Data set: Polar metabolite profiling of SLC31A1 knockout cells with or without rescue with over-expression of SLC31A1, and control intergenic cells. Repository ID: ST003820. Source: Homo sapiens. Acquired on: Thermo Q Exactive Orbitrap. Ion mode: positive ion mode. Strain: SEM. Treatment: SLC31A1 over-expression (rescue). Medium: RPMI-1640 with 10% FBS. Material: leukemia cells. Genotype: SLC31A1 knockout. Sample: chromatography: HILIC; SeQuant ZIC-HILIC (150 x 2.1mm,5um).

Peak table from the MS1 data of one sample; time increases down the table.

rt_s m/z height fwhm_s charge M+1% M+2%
928 262.888 2.3e5 23 - - -
928 284.870 2.3e5 23 - - -
945 114.091 1.5e6 188 - - -
945 187.144 3.7e5 454 - - -
954 173.117 2.0e5 201 - - -
956 152.047 6.6e5 220 - - -
958 172.133 2.2e6 458 - - -
958 88.076 1.6e6 199 - - -
958 117.066 7.8e5 61 1 7 -
958 141.139 4.1e5 376 - - -
958 241.154 2.5e5 453 1 15 -
959 177.087 6.9e5 33 1 7 -
959 140.082 3.2e5 38 - - -
959 99.055 2.3e5 80 - - -
964 159.076 3.0e5 38 - - -
967 89.107 2.2e6 106 - - -
967 87.092 2.2e6 100 - - -
967 129.139 1.8e6 184 - - -
967 217.191 2.4e5 329 - - -
971 145.170 2.3e5 203 - - -
984 322.910 1.8e5 220 - - -
987 261.121 2.7e5 206 1 15 -
995 128.107 3.8e5 450 - - -
995 147.076 2.5e5 39 - - -
1002 198.001 2.0e5 186 - - -
1005 87.092 2.3e6 43 - - -
1007 173.136 2.4e5 453 - - -
1008 112.095 1.6e5 289 - - -
1010 351.937 1.6e5 128 - - -
1015 217.107 2.6e5 303 - - -
1017 174.149 1.8e5 456 - - -
1020 111.092 2.2e6 238 - - -
1020 115.123 1.5e6 469 - - -
1020 144.138 3.5e5 413 1 9 -
1020 163.071 2.3e5 31 - - -
1023 87.092 2.3e6 44 - - -
1035 194.117 3.8e5 11 - - -
1035 73.084 2.6e5 159 - - -
1036 391.284 6.7e5 464 - - -
1036 197.017 2.6e5 160 - - -
1036 75.055 2.3e5 36 - - -
1043 143.040 8.3e5 178 1 5 -
1043 105.066 7.0e5 25 - - -
1043 194.118 3.8e5 11 - - -
1043 374.903 2.8e5 100 - - -
1043 119.040 2.2e5 126 - - -
1044 90.111 1.7e5 131 - - -
1049 135.076 7.7e5 26 1 5 -
1049 147.162 2.7e5 72 - - -
1056 215.223 2.6e5 63 - - -
1057 250.177 4.5e5 27 - - -
1057 250.051 2.9e5 10 - - -
1059 194.115 1.2e6 38 - - -
1059 140.971 5.0e5 18 - - -
1059 180.964 4.4e5 14 - - -
1059 440.944 3.3e5 10 - - -
1059 186.944 3.0e5 13 - - -
1059 292.908 2.2e5 6 - - -
1061 250.891 2.7e5 13 - - -
1061 226.936 2.4e5 18 - - -
1061 130.142 2.3e5 111 - - -
1061 85.076 2.3e5 456 - - -
1061 184.920 2.1e5 11 - - -
1062 128.947 1.0e6 11 - - -
1064 166.975 6.0e5 25 - - -
1064 128.943 5.4e5 25 - - -
1064 252.025 3.6e5 24 - - -
1064 256.058 3.4e5 24 - - -
1064 140.068 2.8e5 25 - - -
1064 319.895 2.2e5 17 - - -
1064 396.849 1.7e5 6 - - -
1065 128.993 9.5e5 13 - - -
1065 128.938 5.2e5 21 - - -
1067 112.112 1.1e6 129 - - -
1067 209.972 4.7e5 29 - - -
1067 128.969 4.5e5 22 - - -
1067 106.989 4.3e5 21 - - -
1067 332.868 3.9e5 22 - - -
1067 209.126 2.9e5 27 - - -
1067 234.822 2.8e5 27 - - -
1067 129.113 2.6e5 11 - - -
1067 514.833 2.5e5 24 - - -
1067 84.963 2.5e5 11 - - -
1067 275.034 2.4e5 25 - - -
1069 105.042 1.4e6 29 - - -
1069 888.742 9.9e5 13 - - -
1069 234.905 9.9e5 29 - - -
1069 740.784 9.1e5 19 - - -
1069 875.775 8.7e5 19 - - -
1069 709.784 8.7e5 16 - - -
1069 718.803 8.6e5 19 - - -
1069 625.788 8.5e5 22 - - -
1069 142.967 8.0e5 22 - - -
1069 784.744 6.0e5 19 - - -
1069 340.860 5.7e5 24 - - -
1069 532.833 5.6e5 14 - - -
1069 699.797 5.4e5 22 1 54 -
1069 623.829 5.0e5 8 - - -
1069 140.959 4.7e5 21 - - -
1069 296.051 3.5e5 24 - - -
1069 859.712 3.3e5 22 - - -
1069 581.838 3.2e5 24 - - -
1069 128.794 2.3e5 30 - - -
1070 738.812 2.4e6 22 1 14 -
1070 844.775 2.2e6 19 - - -
1070 212.033 1.7e6 27 - - -
1070 800.812 1.5e6 19 1 18 -
1070 866.760 1.4e6 16 - - -
1070 802.785 1.2e6 11 - - -
1070 813.776 1.2e6 16 - - -
1070 656.802 1.1e6 16 - - -
1070 990.759 9.9e5 19 - - -
1070 837.730 9.2e5 13 - - -
1070 274.935 8.8e5 29 - - -
1070 939.749 7.0e5 16 - - -
1070 853.794 6.1e5 14 - - -
1070 811.803 5.8e5 17 - - -
1070 689.774 5.4e5 16 - - -
1070 168.953 5.1e5 21 - - -
1070 504.850 4.8e5 21 - - -
1070 778.830 4.5e5 25 - - -
1070 727.821 4.1e5 17 - - -
1070 423.880 3.3e5 17 - - -
1070 186.956 3.3e5 22 - - -
1070 274.789 3.1e5 25 - - -
1070 612.838 2.7e5 16 - - -
1070 72.758 1.8e5 19 - - -
1070 85.219 1.6e5 10 - - -
1072 822.794 2.4e6 21 1 14 -
1072 932.703 2.2e6 17 1 20 -
1072 870.703 1.8e6 17 - - -
1072 848.721 1.5e6 17 - - -
1072 464.858 1.4e6 21 - - -
1072 771.784 1.3e6 16 - - -
1072 274.925 1.3e6 24 - - -
1072 128.991 1.2e6 14 - - -
1072 234.930 1.2e6 25 - - -
1072 897.758 1.1e6 17 - - -
1072 780.803 1.0e6 13 - - -
1072 694.848 1.0e6 19 - - -
1072 128.945 9.9e5 22 - - -
1072 886.766 9.9e5 17 - - -
1072 169.980 9.8e5 30 - - -
1072 791.794 9.4e5 24 - - -
1072 751.775 9.2e5 19 - - -
1072 864.785 8.2e5 21 - - -
1072 917.767 7.9e5 16 - - -
1072 102.974 7.4e5 19 - - -
1072 908.748 7.0e5 17 - - -
1072 610.865 6.8e5 22 - - -
1072 835.757 6.7e5 16 - - -
1072 948.767 6.3e5 10 - - -
1072 678.772 6.2e5 19 - - -
1072 696.820 6.1e5 14 - - -
1072 292.876 6.0e5 21 - - -
1072 665.820 5.9e5 17 - - -
1072 317.916 5.8e5 22 - - -
1072 104.008 5.2e5 30 - - -
1072 274.890 5.2e5 17 - - -
1072 342.897 4.8e5 14 - - -
1072 773.757 4.8e5 21 - - -
1072 943.690 4.6e5 14 - - -
1072 717.833 4.4e5 14 - - -
1072 761.295 3.6e5 19 2 114 -
1072 685.829 3.5e5 8 - - -
1072 275.029 3.4e5 13 - - -
1072 70.753 3.0e5 24 - - -
1072 930.729 2.9e5 8 - - -
1072 484.895 2.7e5 21 - - -
1072 84.970 2.7e5 17 - - -
1072 84.963 2.6e5 16 - - -
1072 75.200 2.5e5 22 - - -
1072 235.012 2.4e5 27 - - -
1072 901.702 2.3e5 21 - - -
1072 89.417 2.1e5 14 - - -
1073 928.758 1.9e6 21 - - -
1073 866.728 1.8e6 19 - - -
1073 910.723 1.5e6 19 - - -
1073 605.792 1.4e6 16 - - -
1073 541.820 1.4e6 16 - - -
1073 976.667 1.4e6 17 - - -
1073 950.740 1.3e6 19 - - -
1073 667.793 1.2e6 14 - - -
1073 833.786 1.2e6 16 1 16 -
1073 749.802 1.1e6 16 - - -
1073 844.724 1.0e6 16 - - -
1073 793.766 1.0e6 19 - - -
1073 855.767 9.9e5 16 - - -
1073 707.811 8.9e5 17 - - -
1073 687.802 8.8e5 17 - - -
1073 795.739 8.1e5 13 - - -
1073 583.810 8.1e5 16 - - -
1073 889.748 7.9e5 14 - - -
1073 824.766 7.8e5 19 - - -
1073 634.820 7.6e5 13 - - -
1073 645.811 7.2e5 19 - - -
1073 877.748 6.7e5 14 - - -
1073 731.761 6.7e5 13 - - -
1073 846.749 6.5e5 13 - - -
1073 302.905 6.2e5 24 - - -
1073 959.757 5.4e5 17 - - -
1073 753.748 5.2e5 13 - - -
1073 625.803 4.9e5 13 - - -
1073 73.196 4.8e5 16 - - -
1073 408.869 4.6e5 19 - - -
1073 899.731 4.5e5 11 - - -
1073 941.721 4.2e5 19 - - -
1073 70.754 3.9e5 19 - - -
1073 921.712 3.7e5 13 - - -
1073 857.739 3.3e5 10 - - -
1073 242.284 3.3e5 32 - - -
1073 834.287 3.2e5 16 2 63 -
1073 845.277 3.0e5 14 - - -
1073 73.195 2.9e5 24 - - -
1073 814.276 2.9e5 14 - - -
1073 499.828 2.9e5 22 - - -
1073 80.085 2.8e5 17 - - -
1073 378.879 2.7e5 17 - - -
1073 316.921 2.7e5 17 - - -
1073 77.643 2.6e5 21 - - -
1073 80.084 2.6e5 19 - - -
1073 77.642 2.5e5 19 - - -
1073 84.969 2.5e5 17 - - -
1073 77.640 2.5e5 19 - - -
1073 89.415 2.2e5 14 - - -
1073 86.974 2.0e5 11 - - -
1073 86.973 1.9e5 14 - - -
1073 77.639 1.9e5 21 - - -
1073 91.736 1.8e5 24 - - -
1073 239.088 1.8e5 25 - - -
1075 128.960 1.7e6 29 - - -
1075 884.794 1.4e6 21 - - -
1075 248.931 1.3e6 25 - - -
1075 822.744 1.3e6 17 - - -
1075 968.776 9.5e5 17 - - -
1075 729.794 8.2e5 16 - - -
1075 815.748 8.1e5 14 - - -
1075 550.837 7.0e5 8 - - -
1075 762.766 7.0e5 16 - - -
1075 292.920 6.4e5 24 - - -
1075 561.828 5.2e5 22 - - -
1075 519.838 4.9e5 14 - - -
1075 236.933 4.9e5 11 - - -
1075 234.933 4.5e5 27 - - -
1075 868.732 3.9e5 17 - - -
1075 965.677 3.7e5 10 - - -
1075 572.806 3.6e5 22 - - -
1075 972.722 3.4e5 24 - - -
1075 84.081 2.9e5 17 - - -
1075 549.868 2.8e5 24 - - -
1075 398.841 2.8e5 25 - - -
1075 236.072 2.4e5 32 - - -
1075 298.922 2.3e5 21 - - -
1075 463.873 2.2e5 16 - - -
1075 75.199 2.0e5 24 - - -
1077 716.830 2.1e6 21 - - -
1077 234.927 9.8e5 25 - - -
1077 274.922 9.1e5 25 - - -
1077 711.757 8.0e5 19 - - -
1077 426.868 5.0e5 22 - - -
1077 128.970 4.7e5 25 - - -
1077 890.710 4.6e5 19 - - -
1077 603.819 4.6e5 19 - - -
1077 907.779 4.0e5 19 - - -
1077 895.784 3.8e5 17 - - -
1077 572.852 3.3e5 22 - - -
1077 594.832 3.2e5 25 - - -
1078 342.886 1.8e6 25 - - -
1078 128.961 1.1e6 16 - - -
1078 112.112 9.6e5 21 - - -
1078 128.963 7.4e5 25 - - -
1078 769.812 6.0e5 13 - - -
1078 358.918 6.0e5 29 - - -
1078 510.851 4.3e5 21 - - -
1078 106.971 3.9e5 32 - - -
1078 929.760 3.7e5 24 - - -
1080 466.888 1.9e5 8 - - -
1080 261.121 1.8e5 16 - - -
1081 571.850 6.1e5 21 - - -
1081 84.911 4.8e5 17 - - -
1081 168.938 4.2e5 27 - - -
1081 286.928 3.5e5 33 - - -
1081 418.872 1.9e5 11 - - -
1081 112.095 1.6e5 45 - - -
1083 128.915 9.7e5 10 - - -
1084 292.908 2.1e5 13 - - -
1084 226.936 1.6e5 13 - - -
1086 128.965 2.8e5 14 - - -
1086 86.909 2.3e5 10 - - -
1086 484.895 2.0e5 10 - - -
1088 652.766 7.8e5 10 - - -
1088 502.838 5.2e5 14 - - -
1088 714.741 4.7e5 11 - - -
1088 692.785 4.6e5 10 - - -
1088 780.713 4.4e5 8 - - -
1088 736.749 4.3e5 8 - - -
1088 228.006 4.2e5 11 - - -
1088 714.767 3.8e5 10 - - -
1088 648.822 3.1e5 10 - - -
1088 732.803 2.4e5 8 - - -
1088 842.712 2.3e5 6 - - -
1088 838.766 1.6e5 6 - - -
1089 568.784 2.2e6 11 1 7 -
1089 608.777 1.1e6 10 - - -
1089 674.748 1.0e6 10 - - -
1089 546.803 8.7e5 10 - - -
1089 524.820 7.8e5 10 - - -
1089 630.785 7.0e5 10 - - -
1089 608.803 5.2e5 10 - - -
1089 586.821 5.2e5 10 - - -
1089 670.803 4.5e5 10 - - -
1089 820.732 3.3e5 8 - - -
1089 798.749 2.9e5 6 - - -
1089 758.730 2.7e5 8 - - -
1089 504.812 2.4e5 10 - - -
1089 816.786 1.8e5 8 - - -
1091 94.930 2.2e6 6 - - -
1091 418.856 1.7e6 11 - - -
1091 436.841 1.6e6 10 - - -
1091 584.758 1.4e6 8 - - -
1091 440.838 1.4e6 11 - - -
1091 480.857 7.6e5 10 - - -
1091 624.751 5.3e5 8 - - -
1091 374.866 5.2e5 13 - - -
1091 542.857 4.7e5 10 - - -
1091 370.869 3.3e5 8 - - -
1091 332.875 2.4e5 8 - - -
1091 730.741 1.9e5 6 - - -
1091 336.872 1.8e5 8 - - -
1091 144.973 1.6e5 14 - - -
1092 478.794 2.0e6 8 - - -
1092 518.787 1.4e6 8 - - -
1092 268.902 1.3e6 11 - - -
1092 186.918 7.8e5 13 - - -
1092 312.892 7.5e5 11 - - -
1092 452.815 6.5e5 10 - - -
1092 690.723 6.2e5 8 - - -
1092 228.910 5.8e5 13 - - -
1092 562.776 5.7e5 8 - - -
1092 144.922 5.1e5 13 - - -
1092 144.933 4.8e5 14 - - -
1092 518.812 4.7e5 8 - - -
1092 396.874 4.5e5 10 - - -
1092 540.794 4.0e5 8 - - -
1092 668.741 4.0e5 6 - - -
1092 646.759 3.7e5 8 - - -
1092 564.839 3.5e5 11 - - -
1092 624.776 3.1e5 8 - - -
1092 686.777 2.8e5 8 - - -
1092 226.910 2.7e5 10 - - -
1092 602.795 2.6e5 8 - - -
1092 580.813 2.5e5 10 - - -
1092 706.697 2.3e5 6 - - -
1092 520.785 2.0e5 8 - - -
1094 350.848 1.6e6 11 - - -
1094 434.830 9.0e5 10 - - -
1094 456.812 8.7e5 10 - - -
1094 346.850 8.5e5 10 - - -
1094 534.761 7.7e5 8 - - -
1094 600.732 6.6e5 8 - - -
1094 414.820 5.8e5 8 - - -
1094 496.831 4.8e5 10 - - -
1094 578.750 4.0e5 6 - - -
1094 662.733 3.1e5 8 - - -
1094 480.792 3.0e5 6 - - -
1094 640.724 2.6e5 10 - - -
1094 684.715 2.6e5 6 - - -
1094 352.845 2.5e5 11 - - -
1094 198.923 2.4e5 26 - - -
1094 640.751 2.3e5 6 - - -
1094 722.670 2.2e5 6 - - -
1094 196.938 1.8e5 13 - - -
1094 724.732 1.6e5 8 - - -
1096 428.796 2.2e6 10 - - -
1096 136.062 1.8e6 46 - - -
1096 494.768 1.4e6 8 - - -
1096 96.928 1.3e6 6 - - -
1096 240.886 1.2e6 11 - - -
1096 243.980 8.0e5 24 - - -
1096 450.804 7.9e5 10 - - -
1096 80.954 7.0e5 18 - - -
1096 144.921 6.3e5 13 - - -
1096 328.866 5.9e5 11 - - -
1096 472.786 5.5e5 8 - - -
1096 512.805 5.0e5 10 - - -
1096 550.735 4.4e5 10 - - -
1096 616.706 3.6e5 8 - - -
1096 412.848 3.3e5 10 - - -
1096 558.831 3.0e5 10 - - -
1096 534.786 3.0e5 8 - - -
1096 496.766 3.0e5 10 - - -
1096 574.805 2.9e5 10 - - -
1096 556.768 2.6e5 8 - - -
1096 594.725 2.5e5 10 - - -
1096 468.789 2.0e5 6 - - -
1096 596.787 1.9e5 8 - - -
1096 618.769 1.9e5 6 - - -
1096 700.690 1.9e5 6 - - -
1096 718.725 1.8e5 6 - - -
1096 536.759 1.7e5 6 - - -
